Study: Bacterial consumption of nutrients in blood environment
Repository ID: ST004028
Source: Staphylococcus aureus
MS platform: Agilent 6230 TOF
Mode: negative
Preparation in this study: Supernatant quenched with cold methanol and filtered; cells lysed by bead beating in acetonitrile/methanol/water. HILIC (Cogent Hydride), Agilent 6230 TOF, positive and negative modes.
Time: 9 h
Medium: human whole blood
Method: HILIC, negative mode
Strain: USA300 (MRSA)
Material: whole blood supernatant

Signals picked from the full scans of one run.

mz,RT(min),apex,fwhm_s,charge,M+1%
209.955,22.87,2.0e4,8,-,-
354.920,22.87,8.9e3,27,-,-
374.907,22.87,8.3e3,210,-,-
524.828,22.87,5.9e3,20,-,-
444.891,22.89,8.7e3,33,-,-
90.129,22.90,1.5e4,5,-,-
550.864,22.90,1.1e4,324,-,-
396.911,22.90,8.4e3,73,-,-
505.880,22.90,6.7e3,73,-,-
454.864,22.90,6.6e3,8,-,-
462.845,22.90,6.3e3,9,-,-
422.858,22.92,7.4e3,40,-,-
360.886,22.92,7.3e3,25,-,-
281.005,22.94,1.1e4,41,-,-
486.869,22.94,8.3e3,84,-,-
268.968,22.95,6.8e3,8,-,-
111.863,22.97,1.2e4,11,-,-
318.932,22.97,8.5e3,82,-,-
352.919,22.97,8.2e3,15,-,-
209.969,23.00,1.9e4,8,-,-
464.852,23.00,6.2e3,13,-,-
448.859,23.02,6.9e3,12,-,-
484.868,23.02,6.4e3,15,-,-
322.922,23.04,6.6e3,35,-,-
522.830,23.07,8.2e3,30,-,-
116.956,23.07,6.5e3,32,-,-
1038.000,23.09,9.4e3,11,-,-
440.879,23.09,9.0e3,37,-,-
1022.573,23.09,8.0e3,8,-,-
456.880,23.09,7.2e3,18,-,-
90.131,23.10,1.5e4,18,-,-
236.948,23.10,8.0e3,28,-,-
335.928,23.10,7.2e3,14,-,-
336.921,23.10,6.0e3,21,-,-
284.946,23.12,7.6e3,10,-,-
534.860,23.12,6.5e3,9,-,-
354.918,23.14,7.8e3,8,-,-
231.955,23.14,5.8e3,47,-,-
352.913,23.15,8.3e3,16,-,-
217.017,23.17,6.1e3,28,-,-
446.871,23.17,5.9e3,10,-,-
306.922,23.20,7.7e3,8,-,-
177.946,23.22,6.6e3,50,-,-
424.883,23.22,6.4e3,7,-,-
514.843,23.22,6.3e3,26,-,-
464.844,23.24,6.1e3,12,-,-
564.825,23.24,6.1e3,36,-,-
522.830,23.25,9.3e3,29,-,-
294.896,23.25,7.6e3,21,-,-
482.855,23.25,6.4e3,16,-,-
526.832,23.25,5.8e3,64,-,-
209.969,23.27,1.8e4,22,-,-
360.887,23.27,7.6e3,13,-,-
528.844,23.27,7.3e3,32,-,-
460.860,23.27,6.8e3,12,-,-
464.848,23.27,6.3e3,57,-,-
582.847,23.29,7.6e3,26,-,-
444.885,23.30,8.3e3,33,-,-
290.935,23.32,1.2e4,67,-,-
294.945,23.32,7.0e3,15,-,-
236.952,23.32,7.0e3,13,-,-
268.970,23.32,6.6e3,18,-,-
289.939,23.34,9.3e3,54,-,-
524.828,23.34,6.7e3,24,-,-
528.845,23.35,6.1e3,8,-,-
1038.003,23.37,9.4e3,10,-,-
492.842,23.37,6.3e3,9,-,-
155.006,23.39,2.8e4,14,-,-
454.859,23.39,7.3e3,12,-,-
236.948,23.39,7.0e3,21,-,-
195.936,23.40,8.1e3,56,-,-
276.925,23.40,7.7e3,69,-,-
446.877,23.40,6.9e3,32,-,-
484.873,23.42,6.8e3,18,-,-
318.935,23.42,6.4e3,6,-,-
90.131,23.44,1.5e4,5,-,-
322.926,23.45,6.9e3,8,-,-
338.899,23.45,6.0e3,6,-,-
505.876,23.45,5.8e3,11,-,-
388.885,23.47,8.6e3,270,-,-
407.900,23.47,6.2e3,38,-,-
212.957,23.49,1.5e4,133,-,-
335.926,23.49,7.4e3,33,-,-
252.928,23.49,6.7e3,22,-,-
374.910,23.49,6.6e3,5,-,-
206.958,23.50,7.6e3,102,-,-
128.974,23.55,1.2e4,8,-,-
352.918,23.57,9.5e3,26,-,-
252.934,23.57,7.3e3,20,-,-
505.881,23.57,7.0e3,51,-,-
484.866,23.59,7.1e3,8,-,-
532.840,23.59,6.6e3,8,-,-
524.832,23.59,6.2e3,18,-,-
354.920,23.60,9.8e3,19,-,-
490.876,23.60,9.7e3,32,-,-
482.851,23.60,5.9e3,17,-,-
1037.996,23.62,7.8e3,12,-,-
374.905,23.65,6.9e3,9,-,-
284.953,23.67,6.1e3,7,-,-
474.881,23.72,6.8e3,13,-,-
424.888,23.74,7.3e3,17,-,-
209.969,23.75,1.7e4,12,-,-
352.913,23.75,8.6e3,10,-,-
528.838,23.75,6.3e3,30,-,-
268.970,23.75,5.8e3,16,-,-
209.933,23.77,1.7e4,12,-,-
462.854,23.77,6.6e3,13,-,-
444.887,23.79,7.1e3,8,-,-
90.132,23.82,1.5e4,11,-,-
205.959,23.82,6.7e3,7,-,-
236.951,23.85,6.3e3,14,-,-
111.861,23.87,1.2e4,11,-,-
289.943,23.87,9.3e3,7,-,-
294.948,23.89,7.2e3,8,-,-
